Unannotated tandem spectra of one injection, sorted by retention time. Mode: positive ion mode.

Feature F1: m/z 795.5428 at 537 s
m/e: 795.5425
height: 100

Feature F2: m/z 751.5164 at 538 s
m/e: 177.1129 271.2682 749.5485 751.5173
height: 1 1 1 100

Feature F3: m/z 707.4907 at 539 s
m/e: 707.2299 707.3569 707.4904
height: 1 1 100

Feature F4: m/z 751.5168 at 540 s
m/e: 751.5152
height: 100

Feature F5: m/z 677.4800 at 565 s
m/e: 677.4799
height: 100

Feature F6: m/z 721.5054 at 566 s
m/e: 283.2614 721.5062
height: 5 100

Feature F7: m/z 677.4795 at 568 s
m/e: 283.2616 677.4797
height: 3 100

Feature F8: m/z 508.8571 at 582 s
m/e: 133.0850 144.0765 166.0875 377.2160 429.2902 471.3415 481.2573
height: 100 59 35 34 30 43 33

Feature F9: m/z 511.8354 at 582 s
m/e: 133.0848 144.0754 177.1092 511.8347
height: 13 8 10 100

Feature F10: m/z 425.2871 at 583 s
m/e: 369.3002 425.2871
height: 4 100

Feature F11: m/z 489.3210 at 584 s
m/e: 144.0760 177.1104 221.1332 333.1900 377.2120 421.2461 463.2484 487.3658 489.3226
height: 10 10 5 5 6 5 5 8 100

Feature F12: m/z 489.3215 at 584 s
m/e: 133.0862 144.0738 177.1107 221.1382 419.2239 487.3639 489.3210
height: 9 10 8 6 6 7 100

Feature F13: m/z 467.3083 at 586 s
m/e: 144.0761 177.1109 333.1877 467.3051
height: 8 12 8 100

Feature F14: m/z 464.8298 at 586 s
m/e: 133.0877 177.1118 393.2131 427.3133
height: 73 100 92 82

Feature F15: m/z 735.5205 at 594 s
m/e: 735.5215
height: 100

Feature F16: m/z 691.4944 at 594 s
m/e: 691.4937
height: 100

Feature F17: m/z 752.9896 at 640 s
m/e: 133.0833 144.0757 177.1095 210.1211 752.9916
height: 7 8 7 10 100

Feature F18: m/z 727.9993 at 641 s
m/e: 117.0909 133.0846 144.0761 166.0887 177.1117 188.1024 210.1162 221.1344 377.2170 421.2351
height: 24 100 79 56 59 38 34 25 49 28

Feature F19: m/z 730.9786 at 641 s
m/e: 133.0860 144.0775 177.1120 188.0967 728.9927 730.9772
height: 7 13 6 5 5 100

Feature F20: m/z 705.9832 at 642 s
m/e: 124.0805 133.0870 144.0774 166.0889 177.1127 188.1048 210.1160 377.2126 419.2274 421.2403
height: 29 73 100 56 81 31 62 37 40 30

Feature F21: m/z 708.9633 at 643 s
m/e: 133.0859 144.0739 166.0883 177.1106 210.1142 333.1883 377.2093 421.2391 422.2530 708.9644
height: 5 6 4 7 3 4 6 4 4 100

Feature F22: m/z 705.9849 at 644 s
m/e: 133.0860 134.0888 144.0773 166.0893 177.1122 188.1037 210.1163 221.1366 377.2168 529.3681
height: 61 28 42 53 100 49 24 29 23 24

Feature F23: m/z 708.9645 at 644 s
m/e: 144.0761 166.0880 177.1138 188.1052 210.1143 221.1368 333.1877 377.2122 421.2453 708.9633
height: 9 5 5 5 3 3 4 4 5 100

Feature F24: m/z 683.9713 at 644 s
m/e: 133.0862 144.0754 166.0909 177.1119 188.1016 210.1164 221.1378 333.1893 377.2103 419.2282
height: 100 100 38 83 45 31 29 24 47 32

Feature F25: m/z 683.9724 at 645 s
m/e: 133.0856 144.0750 166.0895 177.1116 232.1266 289.1606 333.1840 377.2104 455.3367 463.2475
height: 86 89 63 100 43 44 31 40 29 32

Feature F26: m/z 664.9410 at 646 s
m/e: 133.0856 144.0764 166.0891 177.1126 188.1035 221.1373 333.1835 334.1933 377.2139 664.9375
height: 6 6 5 6 3 2 3 2 4 100

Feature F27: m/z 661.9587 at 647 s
m/e: 133.0859 144.0764 166.0902 177.1115 188.1043 221.1397 333.1898 377.2122 422.2440 523.2711
height: 100 70 59 95 56 33 23 23 23 23

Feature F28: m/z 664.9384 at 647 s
m/e: 133.0870 144.0758 166.0875 177.1108 188.1029 333.1887 377.2124 421.2390 483.3820 664.9369
height: 4 6 5 6 6 3 2 3 2 100

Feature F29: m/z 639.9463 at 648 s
m/e: 133.0853 144.0776 166.0884 177.1130 188.1020 221.1368 333.1855 377.2148 421.2342 613.3319
height: 100 94 48 100 89 43 41 71 42 40

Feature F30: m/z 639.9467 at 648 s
m/e: 117.0896 124.0818 133.0867 144.0777 166.0901 177.1121 188.1025 221.1381 333.1869 377.2178
height: 28 28 100 71 68 87 44 42 41 51

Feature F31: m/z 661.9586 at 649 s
m/e: 117.0920 133.0850 144.0764 146.0932 166.0917 177.1117 178.1180 188.1032 377.2107 659.4645
height: 30 65 100 43 89 59 29 45 48 64

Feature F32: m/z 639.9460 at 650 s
m/e: 102.0661 133.0853 144.0765 166.0880 177.1126 188.1034 221.1393 336.2542 421.2383 613.3408
height: 31 100 90 63 77 46 38 31 33 44

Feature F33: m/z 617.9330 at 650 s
m/e: 102.0675 133.0846 144.0746 166.0888 177.1122 188.1024 333.1859 377.2105 421.2389 615.4450
height: 25 100 77 25 90 34 36 46 26 66

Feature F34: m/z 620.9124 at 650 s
m/e: 133.0868 144.0779 166.0899 177.1125 210.1160 333.1904 377.2088 455.3272 485.3472 620.9122
height: 3 2 3 10 3 3 3 2 2 100

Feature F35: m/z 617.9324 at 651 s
m/e: 133.0866 144.0766 166.0889 177.1104 188.1029 221.1380 375.2061 377.2131 421.2409 615.4438
height: 100 86 47 92 39 38 36 56 45 39

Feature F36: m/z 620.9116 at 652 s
m/e: 133.0866 144.0760 166.0865 177.1118 188.0990 377.2159 421.2378 620.9110
height: 6 5 4 6 2 5 4 100

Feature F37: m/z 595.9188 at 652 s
m/e: 133.0858 144.0774 166.0891 177.1096 188.1022 221.1375 265.1604 333.1880 377.2112 569.3155
height: 100 42 39 86 65 79 45 50 52 46

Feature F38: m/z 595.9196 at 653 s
m/e: 133.0855 144.0754 166.0885 177.1124 221.1369 333.1865 377.2127 421.2425 499.3566 569.3105
height: 100 68 54 72 41 29 31 28 22 20

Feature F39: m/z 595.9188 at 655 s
m/e: 133.0859 144.0773 166.0861 177.1119 188.1009 221.1373 333.1852 377.2201 421.2359 569.3162
height: 46 61 53 100 63 52 33 34 35 46

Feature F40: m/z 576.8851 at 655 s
m/e: 133.0869 144.0771 166.0889 177.1150 188.1015 333.1825 377.2114 421.2399 576.8868
height: 10 8 8 4 4 5 5 5 100

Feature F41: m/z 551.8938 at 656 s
m/e: 102.0673 133.0862 134.0912 144.0768 166.0918 177.1134 188.0969 419.2126 455.3387 525.2941
height: 34 100 31 46 51 80 31 30 40 34

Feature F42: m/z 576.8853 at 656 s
m/e: 133.0856 569.3019 576.8844
height: 9 9 100

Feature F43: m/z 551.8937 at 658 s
m/e: 133.0859 144.0756 155.0975 166.0874 177.1099 210.1141 333.1906 377.2174 421.2482 471.3285
height: 100 50 26 65 75 27 37 47 28 29

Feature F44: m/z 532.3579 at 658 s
m/e: 133.0871 144.0756 166.0897 177.1108 221.1385 377.2180 525.2844 532.3571
height: 5 8 6 8 4 5 6 100

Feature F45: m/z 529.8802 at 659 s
m/e: 133.0857 144.0762 155.0949 166.0903 177.1118 210.1167 289.1574 333.1868 377.2173 525.2861
height: 90 100 29 30 56 25 25 36 39 28

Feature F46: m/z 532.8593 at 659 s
m/e: 133.0866 144.0775 177.1122 377.2143 378.2235 421.2409 525.2861 532.8569
height: 10 6 5 6 7 6 9 100

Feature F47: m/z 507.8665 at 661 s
m/e: 144.0765 166.0880 177.1114 333.1924 377.2096 437.2364 481.2608 482.2665
height: 57 90 100 37 55 48 77 37

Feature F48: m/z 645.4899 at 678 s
m/e: 645.4907
height: 100

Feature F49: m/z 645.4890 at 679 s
m/e: 643.4747 645.4901
height: 3 100

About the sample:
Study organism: Homo sapiens
Mass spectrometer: maXis
This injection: material: child mattress dust; health: asthma
Project: Mattress Dust
